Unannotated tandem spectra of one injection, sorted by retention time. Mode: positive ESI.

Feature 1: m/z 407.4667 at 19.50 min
360.3392	100
361.3639	24
362.3645	4

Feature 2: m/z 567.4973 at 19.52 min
177.1562	34
221.2625	23
265.2073	21
285.3187	51
309.2036	17
329.3192	42
371.3108	100
372.3336	15
479.3914	38
523.4208	28

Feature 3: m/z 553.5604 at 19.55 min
133.1113	38
177.2207	33
221.2223	20
265.2321	23
271.1801	38
315.2082	44
371.3405	100
372.3200	16
465.4763	32
509.3850	27

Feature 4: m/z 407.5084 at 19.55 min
360.3864	100
361.3663	25

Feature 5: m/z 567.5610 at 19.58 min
133.1280	34
177.1612	36
265.2159	35
285.2699	44
309.1460	17
329.2908	58
371.3240	100
372.2290	21
479.5847	36
523.4938	27

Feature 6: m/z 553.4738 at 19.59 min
133.1774	42
177.1042	35
221.1413	20
265.1746	28
271.2601	40
315.2451	47
371.3230	100
372.4050	15
465.3782	31
509.3756	23

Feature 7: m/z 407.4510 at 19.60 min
360.3773	100
361.4005	23
362.4338	4

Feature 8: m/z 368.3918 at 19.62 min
111.1248	10
165.1470	5
179.2263	8
221.2751	6
235.2288	5
269.2539	4
315.3441	14
333.3708	44
350.4109	100
351.3206	65

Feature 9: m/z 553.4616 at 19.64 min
177.2064	34
221.1691	21
265.2597	19
271.2920	37
309.2878	12
315.2733	42
371.2677	100
372.3821	12
465.4600	32
509.5290	24

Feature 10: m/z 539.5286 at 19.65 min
133.1575	39
177.1714	39
221.2567	21
257.2286	52
265.2250	24
301.1955	43
309.2874	15
371.3027	100
451.4368	34
495.4539	25

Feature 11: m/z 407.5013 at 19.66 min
360.4037	100
361.4406	22

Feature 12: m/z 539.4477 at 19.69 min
133.1254	38
177.2129	34
221.2333	23
257.2249	45
265.1854	21
301.1768	44
353.3030	13
371.2823	100
451.3957	30
495.3841	20

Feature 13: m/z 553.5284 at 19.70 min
133.0520	31
177.1801	34
221.1114	22
265.2243	22
271.2211	40
315.1913	38
371.2484	100
372.3824	16
465.4194	31
509.4485	25

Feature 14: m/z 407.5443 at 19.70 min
360.4112	100
361.3547	24
362.4352	4

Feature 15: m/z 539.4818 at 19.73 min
133.1493	48
177.1609	41
221.2450	24
257.2625	51
265.2084	27
301.2258	51
309.2898	16
371.2495	100
451.4563	33
495.3548	28

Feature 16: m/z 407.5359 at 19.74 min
360.4072	100
361.3918	26

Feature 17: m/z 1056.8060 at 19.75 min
225.0995	3
261.2868	27
354.2881	21
372.1863	100
373.2514	9
387.2890	3
776.4077	4
891.7634	2
1037.1619	4
1038.8538	7

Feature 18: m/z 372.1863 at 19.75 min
130.0409	3
148.0706	56
225.2130	16
261.1664	100
262.3112	5
354.1876	44
355.2736	2

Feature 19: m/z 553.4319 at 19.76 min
133.1313	37
177.1513	27
221.2258	17
265.2735	23
271.2820	40
309.2850	16
315.2167	31
371.2345	100
465.4189	25
509.5049	21

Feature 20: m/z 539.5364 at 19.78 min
133.0287	43
177.0585	39
221.1309	24
257.2947	52
265.2785	23
301.2447	55
309.3044	15
371.3844	100
451.4307	32
495.5020	26

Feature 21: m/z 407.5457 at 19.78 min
360.4141	100
361.4183	24
362.4229	3

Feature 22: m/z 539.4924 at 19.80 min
133.0898	40
177.2152	37
221.2158	22
227.2859	24
257.2159	46
265.2617	23
301.2216	41
371.2736	100
451.4369	35
495.4697	23

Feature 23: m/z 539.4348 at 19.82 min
177.1645	39
257.2426	49
265.2040	28
301.2699	44
309.2311	16
353.2004	13
371.2987	100
372.3439	14
451.4188	30
495.5425	28

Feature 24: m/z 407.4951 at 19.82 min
360.3867	100
361.3971	20
362.3034	2

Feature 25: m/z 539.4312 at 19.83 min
133.1496	44
177.1707	36
221.2017	23
227.2054	26
257.1383	47
265.2142	30
301.2903	54
371.3376	100
451.3871	33
495.3602	30

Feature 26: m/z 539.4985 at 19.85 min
133.1295	35
177.1355	35
221.1161	19
257.1941	48
265.2174	31
301.2202	50
309.2321	16
371.3764	100
451.3792	28
495.4375	24

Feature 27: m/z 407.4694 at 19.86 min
360.3291	100
361.3858	23
362.4013	3

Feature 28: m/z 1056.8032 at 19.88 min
225.2551	4
243.2274	3
261.1747	24
262.1232	3
354.3739	18
372.2125	100
373.3537	6
776.4473	12
777.5106	3
1038.9413	7

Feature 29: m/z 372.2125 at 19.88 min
225.2056	16
261.1931	100
262.1748	6
354.2286	39
355.1918	4

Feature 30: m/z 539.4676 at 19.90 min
133.1313	42
177.1578	36
221.2511	24
227.2691	16
257.1507	49
265.2433	24
301.2156	43
371.2698	100
451.4973	34
495.4267	27

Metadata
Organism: Halalkaliarchaeum desulfuricum
Mass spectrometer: LTQ XL
Preparation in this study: Freeze-dried biomass extracted by modified Bligh-Dyer, redissolved in hexane:isopropanol:water, analysed by normal-phase HPLC-ion trap MS (LTQ XL).
Material: archaeal biomass lipid extract
Setting: hypersaline lake isolate
Title: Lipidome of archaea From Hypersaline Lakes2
